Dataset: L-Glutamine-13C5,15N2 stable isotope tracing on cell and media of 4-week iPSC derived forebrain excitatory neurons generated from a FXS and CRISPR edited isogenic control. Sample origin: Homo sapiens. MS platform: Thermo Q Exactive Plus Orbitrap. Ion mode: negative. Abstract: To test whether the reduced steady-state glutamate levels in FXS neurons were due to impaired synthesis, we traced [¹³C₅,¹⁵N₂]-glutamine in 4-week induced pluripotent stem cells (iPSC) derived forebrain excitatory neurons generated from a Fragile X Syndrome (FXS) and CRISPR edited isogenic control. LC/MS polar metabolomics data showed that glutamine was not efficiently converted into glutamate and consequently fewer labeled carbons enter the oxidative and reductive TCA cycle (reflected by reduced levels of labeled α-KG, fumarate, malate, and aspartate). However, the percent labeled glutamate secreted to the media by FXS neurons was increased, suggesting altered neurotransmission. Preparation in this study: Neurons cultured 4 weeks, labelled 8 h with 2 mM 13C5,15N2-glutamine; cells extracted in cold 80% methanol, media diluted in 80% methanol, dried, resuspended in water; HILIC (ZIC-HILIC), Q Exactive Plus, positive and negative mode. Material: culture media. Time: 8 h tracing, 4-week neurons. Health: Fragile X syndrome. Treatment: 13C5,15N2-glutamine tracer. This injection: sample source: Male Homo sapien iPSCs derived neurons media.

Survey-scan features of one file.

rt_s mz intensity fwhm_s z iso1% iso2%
960 138.066 6.6e5 22 - - -
960 94.003 6.0e5 20 - - -
960 139.050 5.8e5 22 - - -
960 216.089 5.7e5 22 - - -
960 166.061 5.6e5 61 - - -
960 178.061 5.6e5 22 - - -
960 138.030 5.5e5 22 - - -
960 117.020 5.5e5 6 - - -
960 146.071 5.5e5 22 - - -
960 191.057 5.4e5 22 - - -
960 188.057 5.4e5 22 - - -
960 135.030 5.4e5 20 - - -
960 147.030 5.4e5 12 - - -
960 120.019 5.4e5 22 - - -
960 173.083 5.3e5 22 - - -
960 111.055 5.3e5 74 - - -
960 113.035 5.2e5 22 - - -
960 96.008 5.2e5 22 - - -
960 201.078 5.2e5 22 - - -
960 214.073 5.2e5 22 - - -
960 198.078 5.2e5 22 - - -
960 174.067 5.0e5 22 - - -
960 140.046 4.9e5 22 - - -
960 205.073 4.9e5 22 - - -
960 190.073 4.8e5 61 - - -
960 135.055 4.8e5 61 - - -
960 94.029 4.7e5 74 - - -
960 158.046 4.6e5 22 - - -
960 176.046 4.6e5 22 - - -
960 184.062 4.5e5 22 - - -
960 114.019 4.4e5 53 - - -
960 110.024 4.3e5 72 - - -
960 228.089 4.2e5 8 1 3 -
960 151.050 4.1e5 61 - - -
960 193.073 4.0e5 22 - - -
960 134.071 3.9e5 32 - - -
960 149.035 3.8e5 22 - - -
960 160.062 3.8e5 6 - - -
960 127.050 3.8e5 49 - - -
960 203.057 3.7e5 22 - - -
960 135.019 3.7e5 6 - - -
960 158.035 3.7e5 22 - - -
960 137.046 3.5e5 32 - - -
960 98.035 3.5e5 22 - - -
960 200.057 3.5e5 13 - - -
960 159.030 3.4e5 22 - - -
960 177.041 3.4e5 13 - - -
960 89.013 3.4e5 61 - - -
960 210.078 3.3e5 22 - - -
960 225.089 3.3e5 6 1 4 29
960 142.040 3.3e5 13 - - -
960 96.055 3.2e5 22 - - -
960 165.077 3.2e5 20 - - -
960 199.062 3.2e5 61 - - -
960 151.062 3.2e5 22 - - -
960 135.067 3.2e5 49 - - -
960 118.004 3.1e5 20 - - -
960 162.030 3.1e5 22 - - -
960 174.078 3.0e5 32 - - -
960 204.089 3.0e5 22 - - -
960 76.987 3.0e5 19 - - -
960 76.003 2.9e5 22 - - -
960 196.062 2.9e5 61 - - -
960 164.082 2.9e5 22 - - -
960 185.046 2.9e5 20 - - -
960 190.062 2.9e5 22 - - -
960 213.089 2.8e5 45 - - -
960 218.068 2.8e5 6 - - -
960 176.057 2.8e5 45 - - -
960 182.056 2.8e5 6 - - -
960 217.073 2.8e5 32 - - -
960 183.067 2.8e5 61 - - -
960 162.078 2.8e5 22 - - -
960 226.073 2.7e5 6 - - -
960 126.030 2.7e5 22 - - -
960 104.024 2.7e5 22 - - -
960 180.077 2.7e5 22 - - -
960 189.041 2.6e5 22 - - -
960 200.094 2.6e5 56 - - -
960 212.094 2.6e5 22 - - -
960 219.088 2.6e5 10 - - -
960 191.093 2.6e5 45 - - -
960 169.051 2.6e5 22 - - -
960 172.051 2.6e5 22 - - -
960 243.100 2.5e5 6 - - -
960 176.082 2.5e5 10 - - -
960 211.073 2.5e5 10 - - -
960 119.060 2.4e5 61 - - -
960 143.035 2.4e5 22 - - -
960 255.100 2.4e5 8 - - -
960 155.045 2.4e5 12 - - -
960 165.041 2.4e5 22 - - -
960 154.061 2.4e5 72 - - -
960 244.084 2.3e5 8 - - -
960 141.030 2.3e5 22 - - -
960 100.003 2.3e5 22 - - -
960 123.030 2.3e5 14 - - -
960 229.084 2.2e5 8 - - -
960 153.030 2.2e5 22 - - -
960 79.029 2.2e5 32 - - -
960 230.105 2.2e5 9 1 4 -
960 168.041 2.2e5 13 - - -
960 207.088 2.2e5 6 - - -
960 241.084 2.1e5 22 - - -
960 199.073 2.1e5 22 - - -
960 170.046 2.1e5 52 - - -
960 117.045 2.1e5 22 - - -
960 158.072 2.1e5 62 - - -
960 237.089 2.0e5 6 - - -
960 192.077 2.0e5 23 - - -
960 115.029 1.9e5 22 - - -
960 221.104 1.9e5 232 - - -
960 167.057 1.9e5 22 - - -
960 215.057 1.8e5 4 - - -
960 180.041 1.8e5 22 - - -
960 215.094 1.8e5 22 - - -
960 127.014 1.7e5 6 - - -
960 144.019 1.7e5 22 - - -
960 119.035 1.7e5 9 - - -
960 242.105 1.7e5 8 - - -
960 167.045 1.7e5 6 - - -
960 146.046 1.6e5 20 - - -
960 125.071 1.6e5 6 - - -
960 139.014 1.6e5 16 - - -
963 235.121 2.0e5 278 - - -
964 134.046 2.5e5 46 - - -
964 94.040 2.3e5 32 - - -
964 230.068 2.0e5 8 - - -
964 246.100 1.6e5 3 - - -
964 73.016 1.6e5 32 - - -
967 220.084 1.7e5 3 - - -
970 117.020 3.0e5 4 - - -
974 117.020 3.1e5 4 - - -
974 195.905 2.3e5 25 - - -
974 213.078 2.0e5 45 - - -
974 92.032 1.6e5 32 - - -
979 117.928 2.6e5 26 - - -
983 93.008 8.1e5 7 - - -
983 149.046 7.2e5 7 - - -
983 214.073 3.9e5 7 - - -
983 117.020 3.7e5 4 - - -
983 198.078 3.7e5 7 - - -
983 158.046 3.2e5 6 - - -
983 147.030 3.1e5 7 - - -
983 184.062 3.0e5 7 - - -
983 228.089 2.9e5 4 - - -
983 160.062 2.8e5 6 - - -
983 151.062 2.5e5 7 - - -
983 159.030 2.5e5 7 - - -
983 132.019 2.4e5 7 - - -
983 199.062 2.3e5 6 - - -
983 203.057 2.1e5 4 - - -
983 165.077 2.0e5 6 - - -
983 200.094 1.9e5 6 - - -
983 176.057 1.9e5 7 - - -
983 232.084 1.8e5 4 - - -
983 146.054 1.8e5 6 - - -
983 213.078 1.8e5 4 - - -
983 156.056 1.7e5 6 - - -
983 148.062 1.7e5 7 - - -
983 118.004 1.7e5 6 - - -
983 203.093 1.6e5 6 - - -
983 123.030 1.6e5 6 - - -
984 108.019 9.5e5 6 - - -
